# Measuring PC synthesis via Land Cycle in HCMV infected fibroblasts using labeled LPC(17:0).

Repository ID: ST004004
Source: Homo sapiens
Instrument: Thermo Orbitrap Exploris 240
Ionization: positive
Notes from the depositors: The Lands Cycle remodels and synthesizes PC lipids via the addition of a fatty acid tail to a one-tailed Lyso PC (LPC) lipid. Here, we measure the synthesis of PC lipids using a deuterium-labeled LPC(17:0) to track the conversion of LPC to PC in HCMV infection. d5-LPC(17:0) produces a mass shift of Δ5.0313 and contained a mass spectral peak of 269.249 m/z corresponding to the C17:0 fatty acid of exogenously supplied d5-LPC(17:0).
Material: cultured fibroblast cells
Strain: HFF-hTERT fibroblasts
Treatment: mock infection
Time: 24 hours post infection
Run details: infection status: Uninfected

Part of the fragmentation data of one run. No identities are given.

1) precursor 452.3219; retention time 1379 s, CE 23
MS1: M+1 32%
{"mzs": [82.1168,141.9620,156.9557,188.9454], "intensities": [87,96,100,97]}

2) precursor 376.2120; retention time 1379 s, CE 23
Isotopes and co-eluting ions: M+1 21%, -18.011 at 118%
{"mzs": [51.3538,58.6070,61.6283,72.5808,77.1899,83.8148,127.4784,143.6448,153.3189,222.6081], "intensities": [95,100,84,93,89,82,80,84,81,87]}

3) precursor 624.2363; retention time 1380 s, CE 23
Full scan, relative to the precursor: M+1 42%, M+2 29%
{"mzs": [71.9600,73.9672,108.8638,159.8307], "intensities": [100,84,85,83]}

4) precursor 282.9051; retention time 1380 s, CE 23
{"mzs": [109.9403,140.0089,155.8957], "intensities": [97,96,100]}

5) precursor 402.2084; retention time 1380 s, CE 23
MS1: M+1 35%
{"mzs": [108.9532,156.1888,262.8707,315.8029,327.7766], "intensities": [88,100,86,72,82]}

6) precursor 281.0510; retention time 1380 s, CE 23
{"mzs": [71.9851,105.9896,228.9652,281.0518], "intensities": [35,37,59,100]}

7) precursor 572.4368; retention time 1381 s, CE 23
{"mzs": [120.6257,137.7598,181.5986,212.6543,298.9418,511.5908], "intensities": [88,83,85,96,100,85]}

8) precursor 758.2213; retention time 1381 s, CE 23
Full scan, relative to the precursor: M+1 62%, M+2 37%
{"mzs": [221.0851,239.0954,281.0510,295.1031,299.0614,355.0692,359.0284,415.0370,429.0883,503.1080], "intensities": [19,20,38,13,100,47,39,44,57,47]}

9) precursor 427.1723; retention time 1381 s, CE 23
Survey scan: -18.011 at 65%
{"mzs": [165.0695,166.2133,190.1204,427.1735], "intensities": [14,16,16,100]}

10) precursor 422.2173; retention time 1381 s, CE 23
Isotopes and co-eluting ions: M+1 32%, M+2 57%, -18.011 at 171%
{"mzs": [52.0733,102.1318,115.8862,375.3040], "intensities": [100,79,94,86]}

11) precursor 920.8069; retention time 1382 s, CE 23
{"mzs": [101.0461,127.8843,157.9572,163.8253,202.0892,282.9967,329.3427,412.9536,559.1996,585.9316], "intensities": [49,50,54,62,100,56,49,54,57,53]}

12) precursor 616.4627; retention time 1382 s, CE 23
{"mzs": [73.9294,77.0268,472.4504,557.2360], "intensities": [98,98,96,100]}

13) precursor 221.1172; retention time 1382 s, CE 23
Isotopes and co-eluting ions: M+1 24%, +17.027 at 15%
{"mzs": [52.9347,60.9151,90.9767,119.0288,146.8107,221.1171], "intensities": [5,5,22,6,6,100]}

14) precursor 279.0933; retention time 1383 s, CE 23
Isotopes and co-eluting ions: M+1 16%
{"mzs": [77.8987,140.0858,185.9847,192.7991,224.7488,228.9663,279.0933], "intensities": [5,5,4,4,4,5,100]}

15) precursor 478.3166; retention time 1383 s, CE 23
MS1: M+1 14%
{"mzs": [84.9545,90.0391,150.0553,202.0659,205.2411,291.1184,316.9794,413.7225], "intensities": [42,43,41,100,49,39,44,43]}

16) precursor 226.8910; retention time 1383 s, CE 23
{"mzs": [108.8000,111.4934,146.7458,168.4827,168.9449,218.3643,226.8914], "intensities": [70,51,63,53,49,53,100]}

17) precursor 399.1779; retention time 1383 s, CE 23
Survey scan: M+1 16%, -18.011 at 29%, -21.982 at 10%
{"mzs": [63.0741,65.9443,119.8539,143.1796,164.1801,225.9245,399.1775], "intensities": [2,2,2,2,2,2,100]}

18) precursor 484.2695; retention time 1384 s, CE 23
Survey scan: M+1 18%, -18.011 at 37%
{"mzs": [72.0382,73.0502,142.0051,185.0270,202.0659,329.0709], "intensities": [46,45,49,42,100,47]}

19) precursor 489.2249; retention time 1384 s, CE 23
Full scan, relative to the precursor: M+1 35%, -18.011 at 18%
{"mzs": [112.1392,137.9375,200.8314,228.9704,279.3137,311.9402,347.7791,359.3242,418.9966,489.2255], "intensities": [5,6,5,6,5,5,5,5,6,100]}

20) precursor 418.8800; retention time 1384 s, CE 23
{"mzs": [82.8692,107.1251,128.0506,136.1693,214.7678,376.7162], "intensities": [95,100,96,89,93,99]}

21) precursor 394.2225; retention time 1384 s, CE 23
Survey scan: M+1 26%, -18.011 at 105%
{"mzs": [224.0406,318.7919,363.7892], "intensities": [48,96,100]}

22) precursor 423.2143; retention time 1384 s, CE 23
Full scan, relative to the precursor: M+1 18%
{"mzs": [50.0548,59.9349,209.8115,220.1107,344.7285,423.2140], "intensities": [6,7,6,5,7,100]}

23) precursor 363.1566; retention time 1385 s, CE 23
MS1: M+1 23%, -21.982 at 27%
{"mzs": [85.8780,172.1212,172.1669,185.7871,233.0546,235.2030,250.0417,332.0225,363.1569], "intensities": [16,17,14,18,27,17,15,15,100]}

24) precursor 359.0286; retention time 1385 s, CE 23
{"mzs": [51.5351,70.5824,72.5753,79.8970,85.3549,180.5177,218.6653,257.5344], "intensities": [92,80,91,90,84,86,100,94]}

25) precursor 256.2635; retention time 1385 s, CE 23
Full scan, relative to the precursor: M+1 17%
{"mzs": [256.1846,256.2633], "intensities": [1,100]}

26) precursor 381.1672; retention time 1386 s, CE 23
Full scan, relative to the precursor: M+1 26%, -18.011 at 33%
{"mzs": [59.0749,82.9006,88.9498,196.9197,232.0634,381.1671], "intensities": [5,5,5,5,5,100]}

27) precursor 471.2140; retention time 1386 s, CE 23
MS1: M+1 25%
{"mzs": [64.3201,64.3390,75.3453,76.4036,129.5175,153.5456,244.5139,471.2143], "intensities": [25,23,26,24,26,23,29,100]}

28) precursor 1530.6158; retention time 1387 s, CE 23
{"mzs": [202.0781,228.9648,240.1481,333.1878,892.3737,1157.5278], "intensities": [100,39,17,17,18,21]}

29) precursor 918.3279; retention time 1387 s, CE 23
{"mzs": [107.9671,160.8206,161.1602,202.0780,303.8364,336.9493,483.3170,490.1911,506.5782], "intensities": [25,19,17,100,17,19,17,18,22]}

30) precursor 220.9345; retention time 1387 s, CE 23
{"mzs": [67.0904,90.9766,130.9337,153.0365,202.0780], "intensities": [19,89,23,22,100]}

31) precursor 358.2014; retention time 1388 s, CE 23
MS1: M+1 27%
{"mzs": [68.9059,97.9931,107.0701,127.9615,174.2182,202.0779,227.8279,228.9669,298.7164,310.3855], "intensities": [21,21,22,28,23,100,25,52,21,23]}

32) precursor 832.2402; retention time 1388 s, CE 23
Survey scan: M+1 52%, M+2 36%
{"mzs": [126.1525,202.0774,221.0848,228.9678,281.0512,299.0620,355.0699,415.0380,429.0895,503.1072], "intensities": [9,50,21,11,12,32,100,16,17,13]}

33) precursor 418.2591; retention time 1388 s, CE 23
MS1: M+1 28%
{"mzs": [51.8385,58.7854,77.5100,89.5248,95.0827,124.7760,202.0775,202.1799,255.3403,367.5846], "intensities": [18,17,16,18,17,17,100,17,16,16]}

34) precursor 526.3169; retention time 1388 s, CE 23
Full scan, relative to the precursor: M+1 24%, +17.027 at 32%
{"mzs": [68.9499,164.9203,202.0780,314.6736,322.6576,351.8525,386.9366,396.4255,412.8852], "intensities": [27,30,100,24,27,23,27,21,25]}

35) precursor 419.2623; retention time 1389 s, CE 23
{"mzs": [54.3382,58.5551,60.8395,63.8706,69.3347,104.7364,148.0572,202.0780,259.6173,283.0255], "intensities": [13,14,12,15,16,13,13,100,14,13]}

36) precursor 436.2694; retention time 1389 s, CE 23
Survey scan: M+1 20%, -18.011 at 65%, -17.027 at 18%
{"mzs": [69.7844,87.1939,87.9814,98.4964,115.1911,157.2993,228.9690,310.9642], "intensities": [77,85,88,92,76,76,100,94]}

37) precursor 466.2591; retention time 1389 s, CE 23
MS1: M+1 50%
{"mzs": [50.0566,68.9816,70.0597,143.0166,222.0119,267.7567,330.2850], "intensities": [76,73,72,83,100,78,92]}

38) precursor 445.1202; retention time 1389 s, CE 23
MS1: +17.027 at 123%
{"mzs": [59.0315,109.8774,112.9596,228.9665,253.2411,359.9742], "intensities": [95,85,83,96,92,100]}

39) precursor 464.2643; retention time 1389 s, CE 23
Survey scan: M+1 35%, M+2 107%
{"mzs": [146.8431,228.9644,399.8250,435.1110,449.9469], "intensities": [39,100,39,36,36]}

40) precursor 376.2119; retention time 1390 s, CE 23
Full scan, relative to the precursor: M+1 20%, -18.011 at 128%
{"mzs": [53.6104,59.6007,64.2871,71.4415,76.7210,94.1252,95.6014,160.2445,260.4639,357.8806], "intensities": [94,99,88,91,87,88,93,91,100,94]}

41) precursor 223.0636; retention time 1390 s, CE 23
{"mzs": [71.0813,93.0647,205.8989,223.0636], "intensities": [16,17,19,100]}

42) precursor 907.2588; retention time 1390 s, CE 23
{"mzs": [125.9194,251.0233,358.0789,633.5744,638.1897], "intensities": [85,87,99,93,100]}

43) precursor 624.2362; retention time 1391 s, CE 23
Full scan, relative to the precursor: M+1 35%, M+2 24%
{"mzs": [97.9379,109.9943,225.8653,375.3734], "intensities": [97,99,100,100]}

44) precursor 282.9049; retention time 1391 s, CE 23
{"mzs": [77.0058,173.0794,212.2003,228.9698,255.2686], "intensities": [83,83,86,100,94]}

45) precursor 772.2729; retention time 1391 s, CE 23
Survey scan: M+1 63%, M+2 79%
{"mzs": [97.1088,168.0155,369.1209,407.2129], "intensities": [90,100,96,95]}

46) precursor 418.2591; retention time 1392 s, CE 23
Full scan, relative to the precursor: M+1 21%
{"mzs": [50.9704,88.5934,95.5324,120.3544,129.4680,163.0933,378.6731], "intensities": [92,95,75,69,100,73,80]}

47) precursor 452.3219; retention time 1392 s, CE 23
{"mzs": [169.9750,202.0893,239.0870,264.2768,273.2274], "intensities": [53,100,75,63,64]}

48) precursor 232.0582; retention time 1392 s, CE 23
{"mzs": [55.3443,60.2227,65.0483,77.3779,113.5848,152.5714,156.5712,160.2342,203.2012,232.0584], "intensities": [23,24,24,23,24,22,23,22,24,100]}

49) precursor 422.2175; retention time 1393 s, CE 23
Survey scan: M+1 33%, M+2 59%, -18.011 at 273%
{"mzs": [88.9782,163.0887,262.2573,365.3062], "intensities": [100,96,89,88]}

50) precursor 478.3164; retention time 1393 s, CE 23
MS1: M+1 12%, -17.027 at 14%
{"mzs": [69.9874,71.0270,86.8854,128.1136,143.8931,202.0893,330.7936,378.4400], "intensities": [53,50,48,49,49,100,52,53]}

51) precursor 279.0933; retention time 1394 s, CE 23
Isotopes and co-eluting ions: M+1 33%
{"mzs": [55.9240,58.0716,90.9987,101.0127,106.9885,202.0659,279.0930], "intensities": [4,4,4,4,4,8,100]}

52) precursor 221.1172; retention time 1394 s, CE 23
{"mzs": [54.0481,89.8793,90.9767,166.8302,221.1171], "intensities": [6,6,27,7,100]}

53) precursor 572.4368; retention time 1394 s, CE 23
{"mzs": [75.7325,190.4067,362.8723,378.8050,544.4850], "intensities": [90,87,93,100,90]}

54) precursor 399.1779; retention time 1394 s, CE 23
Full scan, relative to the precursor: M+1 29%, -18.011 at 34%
{"mzs": [51.0387,86.1169,223.9584,279.3035,328.3378,399.1774], "intensities": [2,2,2,2,2,100]}

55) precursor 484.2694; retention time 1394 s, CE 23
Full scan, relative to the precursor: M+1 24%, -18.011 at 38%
{"mzs": [84.0169,138.1039,153.8640,159.0585,162.0493,164.9206,172.1742,343.9639,484.2752], "intensities": [45,50,48,44,41,40,40,55,100]}

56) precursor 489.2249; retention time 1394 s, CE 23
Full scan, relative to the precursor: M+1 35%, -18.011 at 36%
{"mzs": [86.0336,127.8863,146.0520,209.8392,343.0967,489.2244], "intensities": [5,6,5,6,5,100]}

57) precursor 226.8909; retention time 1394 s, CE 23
{"mzs": [59.8981,162.9993,226.8914], "intensities": [80,75,100]}

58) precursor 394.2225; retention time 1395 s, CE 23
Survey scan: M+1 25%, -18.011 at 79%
{"mzs": [88.9783,134.1677,167.9628,220.0377], "intensities": [100,89,80,94]}

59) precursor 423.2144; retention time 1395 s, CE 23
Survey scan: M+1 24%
{"mzs": [202.0894,228.9665,242.2057,320.9557,325.3368,423.2139], "intensities": [14,7,7,6,7,100]}

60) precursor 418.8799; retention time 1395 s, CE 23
{"mzs": [147.1777,170.8483,228.9616,241.7609,323.3441,416.4330], "intensities": [100,99,93,88,89,95]}

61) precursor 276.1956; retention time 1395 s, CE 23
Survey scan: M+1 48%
{"mzs": [80.0620,116.0354,201.1355,202.0893,209.8484], "intensities": [51,63,56,100,51]}

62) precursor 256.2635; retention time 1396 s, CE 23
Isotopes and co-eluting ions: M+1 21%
{"mzs": [256.1846,256.2633], "intensities": [1,100]}

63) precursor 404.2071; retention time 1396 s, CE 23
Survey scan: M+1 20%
{"mzs": [55.6254,64.2134,85.1475,88.9782,128.3755,146.7849,148.5703,161.5888,297.2339], "intensities": [86,82,84,87,90,83,100,98,94]}

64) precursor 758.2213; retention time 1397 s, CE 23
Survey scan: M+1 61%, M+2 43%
{"mzs": [149.0449,221.0847,239.0953,281.0508,299.0617,355.0700,359.0274,415.0369,429.0886,503.1068], "intensities": [13,12,15,31,100,48,39,47,59,67]}

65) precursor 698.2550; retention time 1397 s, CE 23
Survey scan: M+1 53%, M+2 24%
{"mzs": [75.9080,86.9608,122.9931,175.0173,181.2030,221.2182,296.2547,369.1212,408.2058,527.1386], "intensities": [85,75,81,81,74,99,78,100,83,78]}

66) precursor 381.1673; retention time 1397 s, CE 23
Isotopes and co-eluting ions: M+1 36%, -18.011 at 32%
{"mzs": [59.4585,60.4970,63.8745,64.7441,75.4153,147.6999,147.7178,265.0567,342.8023,381.1668], "intensities": [6,6,6,6,5,5,6,5,6,100]}

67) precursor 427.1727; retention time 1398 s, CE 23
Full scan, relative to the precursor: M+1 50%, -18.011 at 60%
{"mzs": [88.9781,154.9451,223.9864,427.1726], "intensities": [15,17,16,100]}

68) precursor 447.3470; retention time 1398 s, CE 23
{"mzs": [65.9147,97.9799,202.0894,228.9634,429.1461], "intensities": [25,24,51,100,29]}

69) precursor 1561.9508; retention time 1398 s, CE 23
{"mzs": [202.0659,204.8217,205.0930,263.3650,298.9522,324.1347,443.1266,810.9432,885.4436,934.0841], "intensities": [100,53,49,60,56,56,56,51,53,49]}

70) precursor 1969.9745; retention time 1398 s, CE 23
{"mzs": [152.6676,336.3760,380.9477,463.2356,469.3997,490.8769,516.9840,601.0576,1089.6531], "intensities": [76,81,91,70,74,70,74,74,100]}

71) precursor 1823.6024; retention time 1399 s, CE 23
{"mzs": [202.0892,214.1275,424.4912,485.6782,500.0027,865.5900,1326.0723,1407.2601,1464.1257,1775.7202], "intensities": [100,67,66,63,66,68,73,69,61,78]}

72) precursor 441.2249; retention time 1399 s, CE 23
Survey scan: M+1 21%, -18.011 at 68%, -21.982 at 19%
{"mzs": [61.9528,192.1477,192.2437,202.0894,239.9250,333.1004,441.2242], "intensities": [4,4,4,7,4,4,100]}

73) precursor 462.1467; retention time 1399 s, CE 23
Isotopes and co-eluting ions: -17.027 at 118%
{"mzs": [58.0215,59.0600,79.1032,137.1575,287.8452,340.6718,391.1335], "intensities": [88,81,95,100,86,88,93]}

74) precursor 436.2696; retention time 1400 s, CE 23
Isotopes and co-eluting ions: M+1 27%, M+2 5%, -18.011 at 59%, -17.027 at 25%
{"mzs": [52.8979,52.8995,52.9601,63.8913,104.8740,108.9688,150.9111,155.1277,202.0894,431.2716], "intensities": [49,60,62,50,62,60,57,54,100,61]}

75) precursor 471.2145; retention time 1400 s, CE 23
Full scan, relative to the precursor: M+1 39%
{"mzs": [98.9607,119.8411,353.9472,444.1351,471.2144], "intensities": [21,23,18,24,100]}

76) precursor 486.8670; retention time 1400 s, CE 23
{"mzs": [51.7384,53.3596,55.4081,59.2851,134.0648,202.0893,228.9681], "intensities": [48,51,51,44,43,100,61]}

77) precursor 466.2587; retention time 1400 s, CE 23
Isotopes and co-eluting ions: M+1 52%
{"mzs": [81.9663,109.0974,109.9422,112.0812,202.0894,228.9654,276.3130], "intensities": [23,26,25,23,40,100,22]}

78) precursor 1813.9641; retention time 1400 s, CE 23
{"mzs": [171.1731,207.0441,226.7014,373.0356,1148.4384,1177.2758,1411.5424], "intensities": [78,86,74,87,100,88,82]}

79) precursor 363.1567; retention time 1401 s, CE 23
{"mzs": [66.9484,72.9321,108.8762,129.0115,139.9605,183.7945,218.9823,228.9706,298.7103,363.1549], "intensities": [20,19,18,24,23,19,19,31,19,100]}

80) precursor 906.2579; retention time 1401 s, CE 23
{"mzs": [134.8823,137.8717,202.0892,236.9065,299.0602,348.1115,355.0690,429.0887,622.8370,642.7203], "intensities": [44,45,63,40,58,43,100,85,44,43]}

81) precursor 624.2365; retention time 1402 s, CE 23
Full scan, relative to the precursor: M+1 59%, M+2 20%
{"mzs": [85.0861,154.9974,283.9282,291.8194,326.6794,487.3275,492.0865,513.0888,528.1454,532.0320], "intensities": [81,78,91,86,82,74,83,84,100,77]}

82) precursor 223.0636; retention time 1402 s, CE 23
{"mzs": [121.0142,196.1462,202.0895,207.0326,223.0632], "intensities": [21,22,46,30,100]}

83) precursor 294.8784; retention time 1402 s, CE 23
{"mzs": [127.9750,143.1194,164.9207,171.8297,202.0778,205.1358], "intensities": [16,18,34,17,100,17]}

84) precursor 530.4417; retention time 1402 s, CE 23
{"mzs": [132.1498,144.0934,187.8958,202.0775,228.9643,231.8273,253.1769,261.9494,288.9274,484.9580], "intensities": [14,15,15,100,16,14,14,15,15,15]}

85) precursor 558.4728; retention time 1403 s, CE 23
{"mzs": [131.0170,133.9422,202.0774,464.8397,554.4849], "intensities": [16,17,100,19,17]}

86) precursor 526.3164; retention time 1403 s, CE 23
{"mzs": [134.9847,164.0119,183.9839,202.0777,203.0836,245.9233,296.9210,322.3134,323.2843,506.4284], "intensities": [13,13,13,100,15,12,13,13,12,13]}

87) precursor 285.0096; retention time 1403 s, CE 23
{"mzs": [50.0290,75.0854,91.0879,169.0750,202.0774], "intensities": [18,18,20,19,100]}

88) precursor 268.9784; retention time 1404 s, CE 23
{"mzs": [52.9680,94.0008,130.0592,202.0783,203.0812,212.1836,240.2252,268.9796], "intensities": [17,18,16,100,17,17,18,19]}

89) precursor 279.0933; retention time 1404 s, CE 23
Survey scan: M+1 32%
{"mzs": [195.2413,202.0778,228.9632,279.0933], "intensities": [5,27,5,100]}

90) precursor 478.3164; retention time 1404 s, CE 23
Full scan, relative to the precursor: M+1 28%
{"mzs": [62.0209,98.0193,143.8305,202.0779], "intensities": [13,15,18,100]}

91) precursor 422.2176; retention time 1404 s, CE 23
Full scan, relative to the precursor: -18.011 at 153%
{"mzs": [95.8572,202.0785,228.9657,250.2919,283.8824,337.8342], "intensities": [18,100,33,21,19,22]}

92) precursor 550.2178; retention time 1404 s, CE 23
{"mzs": [118.9597,128.0893,202.0778,232.9634,438.4038], "intensities": [19,23,100,19,22]}

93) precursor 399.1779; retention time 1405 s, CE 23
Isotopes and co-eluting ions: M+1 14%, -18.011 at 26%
{"mzs": [221.9835,254.0902,394.9122,399.1777], "intensities": [2,2,2,100]}

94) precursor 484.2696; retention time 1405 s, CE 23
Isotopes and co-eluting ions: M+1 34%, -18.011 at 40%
{"mzs": [65.0027,228.9653,262.2692,360.3332,472.7155,484.2746], "intensities": [39,39,42,45,37,100]}

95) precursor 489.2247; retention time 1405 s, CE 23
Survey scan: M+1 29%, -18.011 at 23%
{"mzs": [69.0153,213.1143,282.2946,489.2242], "intensities": [6,5,5,100]}

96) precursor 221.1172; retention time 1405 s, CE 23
{"mzs": [53.7621,65.8454,68.6426,70.2401,71.4367,76.6556,90.9767,95.5340,221.1172], "intensities": [5,5,5,5,5,5,40,5,100]}

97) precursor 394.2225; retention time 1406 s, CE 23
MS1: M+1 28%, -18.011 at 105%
{"mzs": [61.0694,66.9178,208.8135], "intensities": [96,90,100]}

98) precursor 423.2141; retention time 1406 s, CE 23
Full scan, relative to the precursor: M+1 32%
{"mzs": [54.6225,69.2064,92.0016,92.5514,140.3595,291.6058,377.2131,423.2134], "intensities": [6,6,7,6,6,7,5,100]}

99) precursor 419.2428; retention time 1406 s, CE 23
{"mzs": [53.7511,92.1472,114.5096,126.7864,130.6515,166.6186,172.6691,228.9639,270.0804,298.8560], "intensities": [59,66,67,67,59,67,85,100,57,64]}

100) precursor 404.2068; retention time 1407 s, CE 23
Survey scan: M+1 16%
{"mzs": [66.6325,70.5523,88.9780,129.6328,147.2545,159.6250,216.8324,387.2950], "intensities": [58,85,100,62,68,66,56,56]}
